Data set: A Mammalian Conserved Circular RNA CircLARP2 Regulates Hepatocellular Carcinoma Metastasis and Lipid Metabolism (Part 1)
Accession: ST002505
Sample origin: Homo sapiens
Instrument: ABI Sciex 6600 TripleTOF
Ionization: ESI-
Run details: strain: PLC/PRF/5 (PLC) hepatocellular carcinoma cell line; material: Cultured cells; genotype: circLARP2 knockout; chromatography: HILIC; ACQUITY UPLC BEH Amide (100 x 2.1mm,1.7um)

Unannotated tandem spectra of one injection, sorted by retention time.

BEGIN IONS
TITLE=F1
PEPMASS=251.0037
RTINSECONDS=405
43.002 5
73.040 4
76.968 5
85.030 18
97.040 4
101.023 4
101.032 5
115.053 7
116.039 4
120.973 7
129.017 13
155.018 12
160.969 4
188.984 100
END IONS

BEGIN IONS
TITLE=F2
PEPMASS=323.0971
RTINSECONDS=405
59.011 12
74.003 24
78.962 24
88.042 24
102.055 61
108.056 12
115.001 12
116.019 80
120.009 12
128.030 24
129.020 24
132.032 49
136.048 12
146.046 92
154.066 70
168.027 100
188.984 80
241.008 24
END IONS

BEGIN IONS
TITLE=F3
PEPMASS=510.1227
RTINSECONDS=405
78.959 25
114.050 25
115.048 25
145.066 75
167.078 50
168.031 25
173.053 50
180.115 25
185.053 25
210.995 25
224.138 50
243.035 100
346.059 100
354.205 75
398.212 50
410.198 50
428.195 50
428.204 75
END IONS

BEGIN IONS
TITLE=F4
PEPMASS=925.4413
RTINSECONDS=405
397.016 4
664.088 8
664.113 14
664.150 4
664.265 2
665.117 4
741.051 2
925.444 100
END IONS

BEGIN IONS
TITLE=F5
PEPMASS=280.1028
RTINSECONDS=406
74.023 52
101.022 31
110.071 10
118.052 100
195.051 10
END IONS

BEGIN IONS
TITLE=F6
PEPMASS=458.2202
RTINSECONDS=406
61.991 7
97.042 7
115.050 14
127.049 7
145.061 36
151.090 7
154.061 7
155.046 7
167.069 7
168.027 7
180.115 14
237.102 29
242.148 14
258.116 7
354.213 14
428.213 22
440.217 14
458.225 100
END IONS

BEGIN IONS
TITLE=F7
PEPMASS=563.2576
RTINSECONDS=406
128.033 44
145.058 11
146.044 11
213.117 11
237.098 11
258.109 11
298.172 11
313.144 11
321.123 22
342.155 44
342.176 22
359.026 11
373.018 11
428.207 22
434.212 56
458.192 22
458.207 11
563.256 100
END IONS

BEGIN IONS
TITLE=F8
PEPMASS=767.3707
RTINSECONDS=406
313.119 1
328.044 1
346.044 1
397.007 1
408.004 1
524.236 1
567.275 1
599.273 1
599.291 1
664.121 9
665.106 1
665.131 1
737.307 1
737.361 3
738.380 1
749.367 2
764.937 1
767.368 100
END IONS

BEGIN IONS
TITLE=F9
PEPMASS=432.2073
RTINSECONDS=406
59.012 19
98.021 19
103.054 19
115.054 39
116.062 19
125.031 19
126.017 19
179.043 19
184.110 19
241.015 19
272.170 19
313.084 19
328.154 19
358.169 100
370.193 39
388.176 39
388.204 19
END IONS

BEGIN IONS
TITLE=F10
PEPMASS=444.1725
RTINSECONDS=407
59.012 8
78.960 8
97.034 8
100.038 16
132.027 8
145.061 8
179.088 16
205.073 8
223.081 100
358.164 8
371.115 24
388.179 16
END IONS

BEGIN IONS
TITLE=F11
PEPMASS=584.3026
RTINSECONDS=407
223.085 25
283.143 13
313.146 13
384.208 13
384.225 25
405.029 13
444.150 25
444.171 13
470.268 13
524.249 13
540.289 13
554.272 25
566.265 25
566.305 25
584.295 100
END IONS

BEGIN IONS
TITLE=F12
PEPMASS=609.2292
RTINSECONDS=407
345.033 11
384.225 11
522.201 11
579.222 23
584.275 11
584.326 34
609.235 100
END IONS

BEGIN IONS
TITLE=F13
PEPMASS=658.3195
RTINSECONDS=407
399.174 11
542.329 22
543.284 22
584.295 11
609.224 22
658.318 100
END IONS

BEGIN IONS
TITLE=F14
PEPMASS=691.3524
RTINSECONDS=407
132.034 7
290.101 15
512.145 7
522.028 7
536.038 7
647.243 7
661.299 7
673.219 22
673.354 7
691.361 100
END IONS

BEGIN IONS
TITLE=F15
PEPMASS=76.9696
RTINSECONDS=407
59.969 100
END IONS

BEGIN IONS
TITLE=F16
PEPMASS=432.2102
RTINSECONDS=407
113.036 15
115.050 15
116.030 7
127.046 15
128.031 7
128.041 7
141.063 7
143.049 15
145.058 7
145.098 7
155.045 15
179.041 7
244.127 15
358.172 100
370.163 15
370.185 15
388.179 22
388.196 15
END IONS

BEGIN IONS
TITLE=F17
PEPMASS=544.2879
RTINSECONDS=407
115.054 19
145.063 38
146.048 38
175.087 19
198.091 57
283.141 38
327.167 19
345.028 19
353.013 19
354.210 19
359.037 19
398.215 76
458.210 19
500.290 57
509.284 38
514.272 38
514.300 57
544.281 100
END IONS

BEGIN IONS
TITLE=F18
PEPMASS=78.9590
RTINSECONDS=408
62.965 44
78.961 100
END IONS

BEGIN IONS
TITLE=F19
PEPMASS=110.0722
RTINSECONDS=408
76.971 100
END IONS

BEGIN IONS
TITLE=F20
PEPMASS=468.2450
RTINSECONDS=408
109.038 100
112.039 33
127.052 100
137.071 33
155.081 33
167.072 33
211.114 33
352.232 33
394.235 67
438.197 33
438.229 67
450.235 33
END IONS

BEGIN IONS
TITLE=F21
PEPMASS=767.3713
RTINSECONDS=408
290.082 1
567.289 1
573.019 1
573.046 1
655.027 1
673.219 1
673.332 1
686.087 1
686.117 1
708.079 2
737.345 4
737.364 2
749.321 1
749.351 1
764.929 1
764.964 1
767.367 100
END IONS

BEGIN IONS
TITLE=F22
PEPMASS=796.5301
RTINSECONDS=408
427.265 2
524.239 2
673.226 4
737.356 2
749.340 2
752.497 11
752.524 4
753.515 4
767.375 52
768.333 4
768.364 7
768.415 2
794.005 2
796.529 100
END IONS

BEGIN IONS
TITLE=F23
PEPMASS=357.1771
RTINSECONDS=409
59.013 50
74.024 100
78.961 100
109.038 50
113.028 50
127.047 50
135.065 50
145.061 50
154.065 100
166.991 50
197.070 100
211.120 100
238.120 100
251.145 50
269.158 100
296.098 50
END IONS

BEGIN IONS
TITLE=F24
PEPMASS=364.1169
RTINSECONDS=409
58.027 33
74.027 100
78.959 100
91.022 67
96.969 100
99.057 100
99.999 33
128.031 67
128.042 33
143.043 100
143.056 33
146.044 33
167.078 67
179.045 67
195.051 67
210.086 67
254.073 67
272.093 67
END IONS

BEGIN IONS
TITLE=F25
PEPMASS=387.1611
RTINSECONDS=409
59.013 67
71.014 33
73.040 33
74.023 33
78.958 33
101.064 33
127.050 67
130.058 67
143.044 33
145.058 33
146.190 33
158.090 67
181.057 33
184.068 33
201.099 100
202.080 33
210.088 33
272.135 33
END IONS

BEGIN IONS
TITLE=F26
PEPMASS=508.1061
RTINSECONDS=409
78.963 19
96.970 12
223.113 6
330.998 6
343.143 6
346.059 100
387.155 6
388.065 19
418.064 6
448.067 12
448.100 19
449.079 6
490.271 6
END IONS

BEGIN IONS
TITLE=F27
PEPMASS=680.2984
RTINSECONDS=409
119.034 3
253.086 3
370.165 6
414.183 6
414.198 6
546.223 3
547.218 3
556.003 12
556.998 3
636.240 3
636.265 9
636.293 9
662.246 3
662.279 3
663.255 3
678.153 3
680.306 100
END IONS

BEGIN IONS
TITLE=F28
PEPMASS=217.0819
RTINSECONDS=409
59.017 19
61.991 27
71.017 3
74.027 3
82.027 6
86.025 3
88.043 100
99.053 3
109.049 3
127.049 3
128.039 23
132.029 6
155.087 6
157.123 6
174.994 3
END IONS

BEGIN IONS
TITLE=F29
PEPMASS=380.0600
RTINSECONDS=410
100.002 20
105.998 100
120.009 20
143.044 20
151.049 20
158.026 20
169.058 20
169.067 20
181.057 20
193.993 20
210.092 40
215.066 40
227.065 40
259.024 20
END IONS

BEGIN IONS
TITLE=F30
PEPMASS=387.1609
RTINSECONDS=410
106.004 50
128.031 50
144.083 50
145.049 50
158.099 50
180.103 50
182.039 50
184.074 50
201.093 100
239.058 100
241.120 50
343.050 50
387.158 50
END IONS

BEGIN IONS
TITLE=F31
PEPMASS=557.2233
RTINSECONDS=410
100.038 20
111.021 20
114.014 20
119.031 20
128.031 20
182.055 40
200.056 20
200.068 60
229.814 20
323.131 20
397.175 20
398.170 20
421.130 20
421.162 20
441.202 20
442.186 20
442.204 20
557.217 100
END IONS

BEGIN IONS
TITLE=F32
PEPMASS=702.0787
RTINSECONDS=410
346.054 3
397.005 2
397.030 5
408.007 5
408.024 2
664.121 100
665.121 8
686.077 3
686.095 3
702.087 22
END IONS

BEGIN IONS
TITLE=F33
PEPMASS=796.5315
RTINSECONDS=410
664.121 32
664.168 4
665.121 8
665.146 4
686.084 8
702.046 8
702.080 8
752.494 16
793.993 4
796.522 100
END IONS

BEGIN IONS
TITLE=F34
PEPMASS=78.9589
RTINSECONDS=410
62.960 12
78.960 100
END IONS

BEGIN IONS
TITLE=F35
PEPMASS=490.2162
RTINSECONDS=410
74.024 15
96.012 36
118.056 15
119.034 9
127.054 9
154.019 9
171.041 39
172.108 100
179.045 43
196.073 24
202.072 9
269.121 9
271.102 9
299.087 75
315.131 12
316.115 9
370.174 12
490.221 26
END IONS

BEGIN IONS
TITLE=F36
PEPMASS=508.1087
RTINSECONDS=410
78.955 11
96.011 22
96.965 11
134.045 11
171.041 11
172.110 33
179.049 22
197.064 11
241.011 11
269.119 11
270.113 11
271.086 11
271.107 11
286.114 11
346.059 92
370.174 22
490.209 22
508.105 100
END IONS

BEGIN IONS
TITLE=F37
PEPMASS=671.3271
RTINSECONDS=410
119.031 3
160.059 3
220.086 3
239.062 3
252.170 3
346.049 6
346.062 3
406.241 21
406.261 9
435.164 3
448.100 3
450.227 13
450.241 9
508.105 9
508.204 3
627.330 3
669.215 6
671.321 100
END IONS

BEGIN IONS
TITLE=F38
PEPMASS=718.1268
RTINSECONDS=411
346.044 4
346.067 4
407.993 4
408.004 5
429.042 4
448.008 4
469.051 5
664.117 9
686.080 15
686.121 7
696.128 100
696.406 14
696.428 4
697.126 9
697.159 9
715.852 4
END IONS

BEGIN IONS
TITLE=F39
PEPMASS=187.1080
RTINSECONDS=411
116.069 100
END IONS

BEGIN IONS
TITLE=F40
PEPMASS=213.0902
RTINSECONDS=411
78.958 100
98.032 25
END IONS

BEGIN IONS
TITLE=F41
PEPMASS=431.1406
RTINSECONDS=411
59.009 25
110.024 25
114.020 25
115.050 25
116.053 25
124.037 25
131.044 100
145.056 25
146.044 25
167.047 75
168.024 50
196.067 25
239.069 50
272.126 25
293.084 25
311.088 50
311.111 75
328.151 25
END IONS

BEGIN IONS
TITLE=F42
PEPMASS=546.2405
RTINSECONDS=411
89.022 12
119.035 25
127.046 12
153.104 25
210.084 25
281.156 25
281.170 37
325.157 49
388.190 12
431.184 12
486.039 12
502.288 12
546.246 100
END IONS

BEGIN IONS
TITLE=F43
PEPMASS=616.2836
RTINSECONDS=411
89.021 12
100.037 12
101.033 12
119.035 23
153.058 12
210.092 12
220.076 12
325.145 23
351.204 12
528.239 12
546.233 46
546.259 12
572.226 12
598.307 12
616.289 100
END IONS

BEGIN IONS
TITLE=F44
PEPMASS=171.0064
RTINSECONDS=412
78.957 100
END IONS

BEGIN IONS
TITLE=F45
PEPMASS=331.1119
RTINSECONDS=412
72.010 5
78.959 53
93.043 5
93.051 3
96.970 5
109.038 3
110.065 3
114.020 3
136.048 3
137.029 3
145.102 5
152.994 8
154.061 100
158.122 3
158.131 3
170.128 3
171.002 38
215.155 8
END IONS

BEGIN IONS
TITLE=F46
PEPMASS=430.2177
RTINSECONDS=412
78.957 50
96.017 25
96.968 25
115.050 25
115.065 25
116.053 25
125.023 25
127.046 25
131.046 25
145.063 50
146.068 25
152.991 25
153.003 50
171.004 100
239.058 50
311.093 50
400.200 50
400.219 50
END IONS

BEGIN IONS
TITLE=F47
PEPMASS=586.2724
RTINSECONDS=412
100.036 20
119.040 40
134.043 20
150.038 20
211.103 20
342.134 20
365.178 100
387.059 20
403.066 20
508.970 20
515.206 60
515.228 100
515.254 80
END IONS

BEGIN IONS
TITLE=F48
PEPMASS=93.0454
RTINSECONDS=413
40.019 100
66.012 100
93.048 100
END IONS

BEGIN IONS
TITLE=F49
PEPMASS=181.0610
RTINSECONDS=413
59.016 100
78.955 33
END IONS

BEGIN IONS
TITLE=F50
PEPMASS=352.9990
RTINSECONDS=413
58.031 7
74.023 16
85.040 3
87.055 3
99.056 29
102.000 3
131.046 3
143.046 100
160.007 3
175.013 8
176.044 3
177.033 95
193.954 3
262.999 14
END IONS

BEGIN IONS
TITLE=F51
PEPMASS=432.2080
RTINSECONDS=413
96.006 20
115.053 60
145.058 20
145.094 20
182.032 20
202.120 20
239.062 20
338.169 40
358.172 100
370.158 20
388.182 80
END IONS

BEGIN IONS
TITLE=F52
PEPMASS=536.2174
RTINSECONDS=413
61.989 12
154.060 8
175.076 8
211.036 16
228.066 16
272.098 12
316.117 8
328.129 26
358.138 8
358.164 8
372.153 55
373.143 8
416.179 12
448.154 12
474.168 8
492.190 100
492.233 8
536.221 49
END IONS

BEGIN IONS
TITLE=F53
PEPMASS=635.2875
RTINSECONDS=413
78.958 7
131.046 7
212.003 7
228.047 7
306.031 7
328.029 7
328.045 7
328.126 26
347.051 7
372.153 13
448.163 13
492.193 20
536.195 13
536.217 13
537.226 13
591.259 20
605.284 13
635.280 100
END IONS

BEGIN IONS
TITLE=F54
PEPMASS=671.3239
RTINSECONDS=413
100.041 4
100.047 1
119.031 3
142.055 1
160.054 1
252.166 3
321.126 1
406.244 15
450.230 8
536.217 1
583.308 1
586.277 1
605.260 1
627.235 1
627.347 3
635.075 1
635.291 7
671.321 100
END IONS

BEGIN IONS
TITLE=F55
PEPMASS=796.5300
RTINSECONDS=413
406.249 10
450.206 5
574.097 5
671.278 5
671.318 26
672.308 5
695.465 5
752.486 10
752.544 5
796.534 100
END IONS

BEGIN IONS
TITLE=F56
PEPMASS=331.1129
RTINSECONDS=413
78.959 39
88.036 5
93.040 5
93.048 9
96.966 5
110.078 14
132.022 5
136.039 5
137.025 5
154.061 100
155.047 5
163.094 5
171.006 34
176.038 5
176.053 5
199.065 5
202.116 5
215.155 9
END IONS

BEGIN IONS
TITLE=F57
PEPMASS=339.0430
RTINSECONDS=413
78.960 40
93.045 20
112.002 20
115.054 20
120.011 100
141.061 20
143.053 60
154.061 80
163.020 40
171.009 40
174.996 20
175.016 20
277.020 20
END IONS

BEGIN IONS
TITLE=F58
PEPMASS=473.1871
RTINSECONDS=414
88.040 6
110.075 6
134.045 3
144.078 3
154.063 12
163.094 3
181.100 3
199.014 3
199.109 3
206.069 6
224.071 3
225.096 100
226.095 3
271.216 3
301.159 3
429.214 6
429.254 6
443.256 6
END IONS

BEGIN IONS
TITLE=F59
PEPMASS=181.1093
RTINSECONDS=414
59.013 100
END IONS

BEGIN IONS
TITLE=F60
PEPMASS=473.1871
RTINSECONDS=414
74.028 18
99.049 6
110.031 6
110.072 12
113.036 6
154.011 6
154.059 12
154.073 6
155.064 6
171.040 12
171.048 12
177.028 6
188.068 6
196.077 12
214.988 12
225.100 100
375.029 12
429.251 12
END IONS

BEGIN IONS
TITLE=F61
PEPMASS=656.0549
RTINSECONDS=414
78.955 15
134.042 15
134.050 15
211.001 31
305.019 100
326.994 77
328.011 15
328.044 31
346.051 15
375.020 15
499.002 15
520.982 15
521.004 62
613.038 15
634.051 62
634.083 77
634.105 31
END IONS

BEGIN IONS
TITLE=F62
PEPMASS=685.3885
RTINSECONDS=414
261.131 1
305.002 1
327.004 1
353.055 1
355.205 1
383.234 3
385.214 1
415.228 1
596.370 1
634.055 1
655.379 6
656.045 1
656.074 1
656.383 2
667.358 1
667.412 1
683.242 2
685.388 100
END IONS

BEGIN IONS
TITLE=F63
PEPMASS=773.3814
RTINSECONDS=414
375.037 77
376.042 14
383.220 7
415.219 7
434.985 7
536.227 7
653.999 7
655.386 21
655.404 7
656.070 7
656.351 7
656.408 14
685.399 100
686.087 14
686.371 14
686.404 14
743.371 28
755.352 21
END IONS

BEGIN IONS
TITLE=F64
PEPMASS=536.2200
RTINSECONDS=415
74.027 7
127.052 5
131.041 5
154.011 5
171.040 12
196.069 7
211.030 7
228.064 36
245.085 7
253.095 7
272.091 12
315.131 7
328.126 38
372.150 34
416.170 21
448.168 12
492.202 48
536.220 100
END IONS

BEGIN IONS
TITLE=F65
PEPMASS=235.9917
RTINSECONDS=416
42.002 5
59.012 9
59.020 9
67.035 5
71.010 5
74.022 5
81.044 14
88.041 5
93.041 9
108.056 9
109.041 5
110.074 100
127.050 5
136.055 5
137.033 14
139.066 5
154.016 5
154.063 34
END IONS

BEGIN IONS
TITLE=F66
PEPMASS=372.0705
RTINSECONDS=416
150.976 100
175.018 33
177.035 67
178.035 67
179.024 33
195.057 33
209.097 33
256.099 33
300.038 33
END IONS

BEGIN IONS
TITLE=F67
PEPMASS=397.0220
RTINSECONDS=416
59.009 25
64.953 25
78.961 25
153.004 25
196.999 25
199.022 100
301.156 50
END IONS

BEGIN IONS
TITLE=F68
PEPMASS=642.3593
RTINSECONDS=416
110.035 2
161.036 2
211.003 2
287.010 2
305.019 5
305.031 2
319.034 2
322.025 2
329.155 2
337.041 5
359.956 2
384.966 2
384.996 2
400.239 2
530.081 5
610.036 5
610.060 10
642.354 100
END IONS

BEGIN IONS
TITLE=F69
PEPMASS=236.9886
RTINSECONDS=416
42.999 100
120.972 25
138.986 25
218.856 50
END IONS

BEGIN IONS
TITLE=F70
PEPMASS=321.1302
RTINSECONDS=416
58.028 3
59.013 100
61.991 6
71.011 8
78.956 3
82.031 3
83.013 6
83.018 6
89.022 14
100.040 64
101.023 29
119.037 11
142.048 6
225.090 3
239.056 3
END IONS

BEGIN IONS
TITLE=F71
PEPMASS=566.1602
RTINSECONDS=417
61.986 100
113.022 17
154.059 17
179.045 17
199.012 17
274.106 17
307.108 34
329.083 17
375.012 17
375.048 51
390.022 17
390.047 17
484.158 17
495.258 17
END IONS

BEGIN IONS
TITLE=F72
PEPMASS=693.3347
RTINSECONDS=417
225.100 2
276.966 2
377.031 2
406.243 4
450.217 4
450.238 2
573.305 4
633.015 2
648.290 11
671.317 23
671.397 2
672.304 2
672.333 2
691.128 2
693.331 100
END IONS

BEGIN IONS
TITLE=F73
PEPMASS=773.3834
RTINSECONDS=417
375.029 4
375.059 2
376.033 2
483.243 1
516.945 1
671.335 2
691.165 1
693.298 3
693.346 5
694.286 1
694.316 1
713.338 1
725.334 1
743.336 2
743.355 5
744.371 1
755.345 1
773.381 100
END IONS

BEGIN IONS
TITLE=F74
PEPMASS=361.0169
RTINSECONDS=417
58.032 20
59.016 40
96.968 40
115.047 40
120.966 20
126.025 20
145.095 100
154.061 20
155.045 20
158.131 20
167.014 40
167.045 20
174.942 20
177.030 20
202.118 40
215.155 60
257.162 40
301.156 100
END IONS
